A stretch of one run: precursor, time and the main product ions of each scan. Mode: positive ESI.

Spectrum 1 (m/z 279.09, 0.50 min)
57.0707 / 5, 104.1199 / 5, 149.0235 / 100, 193.8730 / 5, 279.0933 / 32

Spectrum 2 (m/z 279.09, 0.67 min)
57.0705 / 6, 149.0233 / 100, 219.0566 / 7, 226.9425 / 5, 279.0920 / 23

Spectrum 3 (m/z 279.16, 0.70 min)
53.9737 / 5, 62.9227 / 6, 80.9103 / 6, 149.0233 / 100

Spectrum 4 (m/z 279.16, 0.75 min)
149.0234 / 100, 219.0563 / 8, 249.7970 / 5

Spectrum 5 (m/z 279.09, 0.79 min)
120.8581 / 5, 149.0231 / 100, 149.1176 / 5, 163.0353 / 5, 177.1170 / 4, 279.0922 / 41

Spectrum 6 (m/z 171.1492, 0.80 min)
64.8917 / 6, 72.0450 / 82, 83.0858 / 29, 89.0715 / 100, 171.1491 / 93

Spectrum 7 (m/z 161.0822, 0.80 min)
54.0347 / 7, 67.9386 / 6, 68.0500 / 30, 79.0295 / 11, 92.0502 / 7, 93.0452 / 60, 95.0608 / 25, 96.0450 / 26, 107.0605 / 7, 111.0553 / 10, 119.0613 / 11, 120.0557 / 75, 121.0636 / 36, 133.0634 / 6, 134.0712 / 26, 151.8358 / 6, 161.0824 / 100

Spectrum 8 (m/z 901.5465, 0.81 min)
69.0694 / 4, 471.2161 / 3, 473.1893 / 4, 499.2103 / 25, 500.2104 / 4, 501.2350 / 4, 517.2210 / 23, 518.2255 / 5, 527.2061 / 5, 529.2208 / 23, 530.2242 / 4, 535.2324 / 6, 545.2158 / 100, 546.2190 / 17, 555.1999 / 8, 561.2086 / 3, 562.2169 / 4, 563.2254 / 5, 573.2103 / 27, 574.2133 / 4, 605.2361 / 12

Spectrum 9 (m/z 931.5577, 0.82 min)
69.0704 / 3, 493.2231 / 9, 494.2287 / 3, 507.2382 / 3, 515.2097 / 3, 517.2231 / 8, 533.2183 / 3, 537.2559 / 6, 538.2610 / 4, 551.2283 / 7, 561.2133 / 8, 565.2444 / 100, 566.2509 / 57, 567.2572 / 6, 593.2381 / 13

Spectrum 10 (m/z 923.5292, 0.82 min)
551.2051 / 100, 552.2088 / 16, 569.2151 / 6, 585.2109 / 5, 586.2189 / 3, 595.1948 / 21, 596.1974 / 3, 601.2417 / 4, 627.2234 / 3, 645.2329 / 7

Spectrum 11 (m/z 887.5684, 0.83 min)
64.0432 / 77, 90.9374 / 4, 94.0851 / 5, 98.1062 / 5, 320.7526 / 5, 343.4269 / 5, 549.2504 / 100, 550.2530 / 18, 570.6475 / 7, 608.2596 / 9, 609.2717 / 87, 610.2690 / 9, 730.7269 / 6

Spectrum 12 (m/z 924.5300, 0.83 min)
150.0354 / 3, 280.1277 / 4, 295.2361 / 3, 295.3038 / 3, 450.3225 / 4, 523.2124 / 4, 551.2053 / 100, 552.2095 / 50, 569.2151 / 6, 586.2190 / 5, 595.1942 / 17, 596.1981 / 5, 645.2284 / 6

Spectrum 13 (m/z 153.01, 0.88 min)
61.0113 / 22, 62.0146 / 5, 63.0071 / 19, 70.9425 / 15, 71.9299 / 14, 72.9377 / 16, 79.0218 / 40, 88.9526 / 5, 90.9481 / 7, 101.0137 / 44, 109.0111 / 64, 110.0190 / 7, 111.0441 / 6, 111.9686 / 31, 114.0031 / 15, 118.0163 / 11, 122.9412 / 9, 123.0084 / 100, 129.9789 / 7, 130.9665 / 15, 132.0131 / 5, 134.9562 / 6, 137.9287 / 5, 139.0004 / 5, 141.0160 / 16, 143.0338 / 5, 148.9769 / 19, 150.9509 / 6

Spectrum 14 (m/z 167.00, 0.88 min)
61.0113 / 31, 62.0191 / 9, 62.9906 / 8, 71.9299 / 7, 72.9376 / 8, 78.0139 / 16, 79.0218 / 40, 83.9304 / 4, 88.9530 / 7, 90.9481 / 11, 102.9482 / 5, 114.9865 / 8, 115.9642 / 10, 115.9842 / 12, 116.9093 / 12, 120.0809 / 21, 123.0054 / 5, 123.9915 / 5, 124.9900 / 7, 134.9198 / 65, 136.0165 / 4, 139.0002 / 18, 141.0160 / 16, 142.9669 / 54, 143.9670 / 16, 150.9509 / 11, 152.9303 / 17, 157.0110 / 100

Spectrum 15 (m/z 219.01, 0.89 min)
61.0113 / 26, 63.0071 / 5, 79.0216 / 4, 133.9594 / 6, 134.9560 / 55, 150.9509 / 40, 152.9667 / 18, 157.0108 / 60, 158.0136 / 11, 159.0065 / 100, 168.9615 / 7, 174.9515 / 7, 178.9455 / 11, 192.9619 / 47, 196.9567 / 6, 200.9997 / 4, 219.0099 / 8

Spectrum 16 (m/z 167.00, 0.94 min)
61.0113 / 25, 62.0190 / 4, 62.9906 / 5, 71.9298 / 5, 72.9375 / 6, 78.0139 / 9, 79.0217 / 27, 83.9301 / 4, 88.9529 / 7, 89.9403 / 3, 90.9481 / 9, 93.0701 / 4, 102.9479 / 4, 107.0856 / 4, 114.9863 / 4, 116.9094 / 9, 120.0808 / 9, 123.0056 / 4, 134.9197 / 53, 134.9560 / 3, 139.0002 / 18, 141.0160 / 16, 142.9668 / 49, 143.9670 / 12, 149.0235 / 3, 150.9508 / 4, 152.9302 / 15, 157.0108 / 100

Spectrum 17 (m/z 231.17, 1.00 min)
55.0549 / 4, 85.9801 / 22, 101.0600 / 4, 114.0916 / 100, 115.0949 / 4, 131.1179 / 20, 213.1597 / 13, 214.1440 / 5

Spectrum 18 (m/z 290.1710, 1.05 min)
58.0658 / 2, 64.9661 / 4, 84.0811 / 2, 86.0604 / 2, 102.0916 / 11, 120.1021 / 12, 128.0819 / 9, 146.0813 / 6, 170.0920 / 3, 171.0762 / 5, 182.0927 / 5, 194.1289 / 4, 200.1024 / 8, 212.1391 / 20, 230.1496 / 31, 254.1496 / 13, 272.1601 / 25, 273.1637 / 1, 290.1706 / 100

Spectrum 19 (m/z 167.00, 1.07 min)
61.0114 / 24, 62.9905 / 3, 71.9298 / 6, 72.9378 / 6, 78.0137 / 5, 79.0217 / 25, 88.9529 / 6, 90.9480 / 9, 97.0079 / 3, 107.0857 / 4, 109.0652 / 3, 116.9091 / 7, 120.0810 / 6, 121.1011 / 4, 123.0057 / 4, 134.9197 / 48, 139.0001 / 18, 141.0160 / 19, 142.9668 / 45, 143.9670 / 11, 149.0231 / 5, 149.0960 / 3, 150.9505 / 4, 152.9302 / 14, 157.0109 / 100

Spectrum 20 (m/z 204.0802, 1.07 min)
61.0112 / 2, 67.0547 / 1, 70.0657 / 2, 82.0655 / 2, 83.0482 / 8, 83.0736 / 1, 84.0447 / 1, 84.0559 / 2, 84.0813 / 14, 84.9602 / 7, 90.9478 / 1, 97.0638 / 13, 108.0686 / 3, 109.0762 / 3, 110.0713 / 4, 124.0872 / 3, 125.0949 / 12, 126.1029 / 7, 142.9505 / 1, 150.9512 / 2, 162.0333 / 5, 162.0573 / 1, 162.9735 / 1, 180.9845 / 2, 187.0535 / 2, 204.0800 / 100

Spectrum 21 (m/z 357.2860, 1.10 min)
96.0811 / 16, 113.1075 / 5, 114.0915 / 98, 131.1179 / 31, 209.1648 / 25, 226.1911 / 8, 227.1752 / 100, 228.1787 / 5, 244.2018 / 60, 245.2061 / 3, 322.2485 / 10, 339.2750 / 15, 340.2588 / 35, 357.2856 / 48

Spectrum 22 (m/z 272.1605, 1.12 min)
110.0715 / 5, 128.0819 / 34, 170.0923 / 100, 188.1029 / 49, 212.1388 / 8, 272.1602 / 39

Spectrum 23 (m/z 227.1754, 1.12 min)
61.0113 / 1, 69.0705 / 5, 79.0548 / 2, 96.0812 / 26, 97.0650 / 1, 113.1074 / 6, 114.0917 / 17, 115.0750 / 1, 139.0089 / 1, 142.9504 / 1, 145.0493 / 1, 165.0072 / 1, 167.0035 / 7, 203.9379 / 2, 208.1445 / 1, 209.1650 / 12, 227.1753 / 100

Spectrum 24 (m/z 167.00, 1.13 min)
61.0113 / 22, 62.9905 / 4, 71.9298 / 5, 72.9377 / 5, 78.0138 / 6, 79.0218 / 21, 79.0546 / 4, 88.9531 / 6, 89.9404 / 3, 90.9479 / 6, 93.0702 / 4, 107.0494 / 3, 107.0857 / 4, 109.0651 / 4, 116.9094 / 9, 120.0807 / 5, 121.1015 / 4, 123.0060 / 3, 125.1076 / 4, 134.9198 / 41, 139.0003 / 17, 141.0160 / 15, 142.9669 / 41, 143.9672 / 10, 149.0231 / 6, 149.0598 / 3, 152.9302 / 9, 157.0109 / 100

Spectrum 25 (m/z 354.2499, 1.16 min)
96.0811 / 9, 114.0915 / 50, 128.0820 / 4, 131.1181 / 3, 207.1126 / 3, 224.1390 / 3, 227.1752 / 59, 228.1788 / 3, 294.2170 / 3, 336.2393 / 3, 337.2234 / 3, 354.2497 / 100

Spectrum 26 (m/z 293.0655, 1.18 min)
85.0288 / 41, 159.0440 / 80, 177.0541 / 15, 179.0341 / 15, 187.0388 / 70, 191.0339 / 25, 191.0702 / 20, 193.0494 / 46, 195.0286 / 31, 203.0336 / 13, 204.0417 / 26, 205.0494 / 37, 209.0441 / 12, 215.0338 / 62, 216.0410 / 23, 217.0493 / 21, 219.0650 / 100, 221.0443 / 77, 229.0493 / 18, 232.0367 / 22, 233.0443 / 26, 243.0286 / 18, 247.0600 / 81, 257.0440 / 13, 260.0316 / 13, 263.0545 / 45, 275.0549 / 40, 293.0649 / 23

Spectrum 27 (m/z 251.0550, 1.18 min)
119.0493 / 7, 145.0284 / 5, 147.0441 / 13, 149.0595 / 5, 162.0311 / 4, 173.0235 / 7, 175.0390 / 19, 177.0546 / 40, 190.0261 / 6, 191.0337 / 25, 192.0407 / 4, 205.0495 / 100, 206.0531 / 6, 218.0210 / 3, 219.0288 / 34, 233.0443 / 69, 233.1251 / 3, 234.0481 / 4

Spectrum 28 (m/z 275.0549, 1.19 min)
55.0186 / 8, 102.0917 / 9, 131.0491 / 23, 159.0441 / 100, 171.0441 / 8, 176.0466 / 19, 177.0542 / 15, 179.0335 / 22, 187.0389 / 93, 191.0703 / 30, 201.0542 / 8, 204.0416 / 34, 205.0493 / 50, 207.0283 / 8, 215.0340 / 45, 216.0416 / 22, 218.0213 / 7, 219.0651 / 90, 229.0494 / 23, 231.0286 / 8, 232.0367 / 34, 233.0444 / 58, 243.0279 / 11, 247.0600 / 53, 257.0438 / 17, 260.0313 / 98, 261.0354 / 7, 275.0548 / 80

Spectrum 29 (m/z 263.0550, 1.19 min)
79.0219 / 5, 119.0496 / 7, 147.0439 / 20, 153.0547 / 7, 159.0444 / 5, 161.0596 / 9, 174.0313 / 8, 175.0390 / 35, 178.0258 / 6, 179.0701 / 8, 180.0055 / 10, 189.0547 / 13, 191.0341 / 6, 192.0414 / 8, 193.0494 / 10, 195.0289 / 100, 199.0385 / 5, 202.0260 / 9, 203.0336 / 9, 207.0651 / 14, 217.0495 / 26, 220.0364 / 12, 227.0336 / 11, 230.0210 / 19, 235.0603 / 18, 245.0444 / 44, 248.0308 / 6, 263.0551 / 10

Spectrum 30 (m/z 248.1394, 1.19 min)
68.0501 / 7, 85.0765 / 4, 121.0650 / 68, 122.0683 / 3, 128.0820 / 81, 188.9244 / 3, 205.1339 / 6, 248.1393 / 100

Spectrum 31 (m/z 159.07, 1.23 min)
55.9351 / 81, 57.0342 / 9, 70.9584 / 5, 72.9377 / 14, 73.9455 / 7, 78.9975 / 10, 88.9688 / 13, 89.9403 / 7, 90.9481 / 19, 97.0080 / 16, 105.9351 / 4, 106.9922 / 40, 107.9507 / 15, 113.9638 / 11, 114.9717 / 12, 117.9349 / 8, 117.9596 / 4, 125.0026 / 45, 125.9609 / 9, 128.9508 / 100, 135.9453 / 52, 146.9612 / 30, 153.9558 / 17

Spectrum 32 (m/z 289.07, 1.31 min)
123.0442 / 100, 139.0389 / 30, 145.0283 / 5, 151.0390 / 4, 153.0183 / 4, 163.0390 / 35, 187.0388 / 4, 205.0493 / 7, 245.0434 / 7

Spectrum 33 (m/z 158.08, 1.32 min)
55.9351 / 17, 78.9976 / 9, 84.0449 / 100, 90.9481 / 3, 97.0080 / 14, 106.9923 / 43, 116.0055 / 6, 125.0026 / 42, 128.9508 / 22, 135.9454 / 11, 146.9612 / 5, 158.0812 / 10

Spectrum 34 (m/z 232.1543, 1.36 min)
55.0550 / 5, 69.0704 / 4, 96.0812 / 4, 101.0601 / 6, 114.0916 / 100, 115.0757 / 3, 132.1019 / 18, 214.1436 / 27

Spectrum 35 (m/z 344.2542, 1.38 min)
89.0601 / 6, 96.0811 / 6, 114.0915 / 100, 131.1178 / 21, 214.1432 / 3, 227.1751 / 34, 228.1594 / 12, 244.2015 / 13, 326.2435 / 13, 327.2260 / 12

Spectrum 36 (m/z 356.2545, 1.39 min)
65.0540 / 4, 71.0498 / 5, 81.0705 / 4, 93.0704 / 4, 126.0909 / 6, 135.1169 / 10, 153.0182 / 5, 153.1274 / 13, 168.1130 / 95, 320.2329 / 11, 338.2435 / 100, 339.2462 / 6, 356.2535 / 11

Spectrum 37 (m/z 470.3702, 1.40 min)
69.0703 / 3, 96.0811 / 22, 113.1076 / 8, 114.0915 / 100, 115.0948 / 4, 131.1179 / 18, 209.1648 / 43, 210.1489 / 3, 226.1911 / 20, 227.1752 / 82, 228.1594 / 12, 228.1792 / 4, 244.2018 / 46, 322.2486 / 34, 323.2545 / 4, 339.2747 / 13, 340.2589 / 42, 341.2601 / 4, 357.2858 / 50, 358.2908 / 6, 435.3336 / 6, 452.3593 / 20, 453.3437 / 23, 454.3488 / 4, 470.3698 / 46

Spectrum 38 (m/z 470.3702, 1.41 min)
69.0704 / 4, 96.0811 / 23, 113.1077 / 9, 114.0916 / 100, 115.0950 / 10, 131.1180 / 18, 209.1647 / 40, 210.1681 / 10, 226.1913 / 16, 227.1753 / 70, 228.1589 / 9, 228.1788 / 18, 229.1629 / 4, 244.2018 / 36, 245.2051 / 9, 322.2486 / 25, 323.2525 / 11, 339.2751 / 8, 340.2574 / 29, 341.2633 / 13, 357.2858 / 33, 358.2888 / 15, 452.3595 / 12, 453.3452 / 18, 454.3463 / 11, 470.3701 / 25

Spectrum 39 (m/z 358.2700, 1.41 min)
69.0702 / 4, 96.0811 / 12, 113.1074 / 3, 114.0916 / 100, 131.1181 / 4, 132.1020 / 14, 209.1648 / 12, 227.1752 / 37, 228.1592 / 68, 245.1859 / 31, 322.2477 / 6, 340.2592 / 14, 341.2430 / 17, 358.2697 / 20

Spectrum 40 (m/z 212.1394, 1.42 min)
84.0811 / 16, 88.0763 / 4, 126.1025 / 6, 166.1338 / 100, 167.1376 / 5, 194.1289 / 30, 212.1391 / 17

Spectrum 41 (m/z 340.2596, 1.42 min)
69.0704 / 17, 79.0545 / 4, 96.0811 / 82, 97.0652 / 5, 113.1075 / 31, 114.0915 / 91, 115.0752 / 4, 209.1647 / 100, 210.1676 / 5, 226.1909 / 12, 227.1752 / 58, 228.1590 / 10, 322.2487 / 33, 340.2584 / 65

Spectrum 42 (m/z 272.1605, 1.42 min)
69.0705 / 14, 112.0510 / 4, 114.0664 / 100, 114.0915 / 9, 130.0611 / 9, 142.0611 / 19, 156.0768 / 77, 170.0922 / 21, 172.0714 / 10

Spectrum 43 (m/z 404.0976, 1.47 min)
177.0546 / 100, 178.0577 / 4, 183.0287 / 5, 205.0498 / 11, 217.0138 / 5, 341.0652 / 4, 359.0760 / 54, 360.0806 / 4

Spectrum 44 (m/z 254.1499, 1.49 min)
79.0217 / 6, 179.1052 / 6, 180.1131 / 31, 194.1283 / 7, 222.1236 / 100, 223.1275 / 6, 236.1390 / 10

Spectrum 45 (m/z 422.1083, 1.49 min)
177.0545 / 100, 178.0595 / 5, 183.0287 / 6, 205.0496 / 18, 217.0128 / 7, 341.0651 / 8, 359.0757 / 61, 360.0789 / 4

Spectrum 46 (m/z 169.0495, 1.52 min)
65.0392 / 13, 81.0340 / 6, 93.0339 / 38, 109.0287 / 28, 110.0369 / 5, 111.0443 / 41, 125.0598 / 19, 126.0312 / 18, 134.9196 / 4, 141.0545 / 100, 151.0390 / 11, 154.0261 / 3, 169.0494 / 39

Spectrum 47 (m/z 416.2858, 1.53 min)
61.0110 / 3, 89.0602 / 100, 133.0857 / 32, 165.1981 / 3, 194.7701 / 3, 212.1754 / 7, 230.1853 / 6, 355.0182 / 4, 398.3028 / 5

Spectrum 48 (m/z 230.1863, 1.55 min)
61.0111 / 4, 69.0705 / 25, 72.0561 / 27, 84.0812 / 10, 99.0443 / 7, 102.0915 / 15, 114.0916 / 12, 120.1020 / 21, 126.1024 / 3, 127.0868 / 12, 140.1182 / 4, 144.1130 / 17, 144.9470 / 2, 152.9447 / 2, 162.1236 / 66, 163.1273 / 2, 170.9542 / 3, 188.9257 / 2, 212.1757 / 3, 230.1860 / 100

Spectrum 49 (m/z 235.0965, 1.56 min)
55.0183 / 5, 95.0496 / 5, 95.0860 / 5, 107.0861 / 5, 129.0700 / 20, 131.0855 / 4, 145.0649 / 33, 147.0804 / 18, 157.0648 / 25, 159.0442 / 7, 159.0800 / 13, 161.0957 / 4, 171.1164 / 4, 173.0596 / 100, 175.0756 / 27, 175.1119 / 5, 184.9303 / 4, 185.0593 / 28, 187.0750 / 4, 189.0544 / 11, 189.0905 / 12, 190.0621 / 25, 202.0626 / 21, 203.0695 / 5, 204.0782 / 15, 217.0856 / 19, 217.1210 / 4, 235.0959 / 23

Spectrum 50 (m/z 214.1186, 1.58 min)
60.0451 / 100, 64.0322 / 4, 69.0705 / 21, 114.0915 / 12, 167.0703 / 4

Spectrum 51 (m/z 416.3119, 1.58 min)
71.0499 / 3, 81.0704 / 3, 89.0602 / 9, 103.0394 / 6, 133.0858 / 4, 135.1168 / 3, 210.1597 / 11, 228.1705 / 20, 246.1810 / 68, 247.1839 / 4, 398.3014 / 2, 416.3116 / 100

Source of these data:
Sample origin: Euphorbiaceae
Acquired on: Q-Exactive Plus
Preparation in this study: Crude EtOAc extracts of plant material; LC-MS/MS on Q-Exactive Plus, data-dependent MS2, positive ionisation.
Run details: material: plant crude extract; extract: ethyl acetate; setting: New Caledonia; method: Q-Exactive Plus, ddMS2, positive mode
Data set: New Caledonian Euphorbiaceae part2
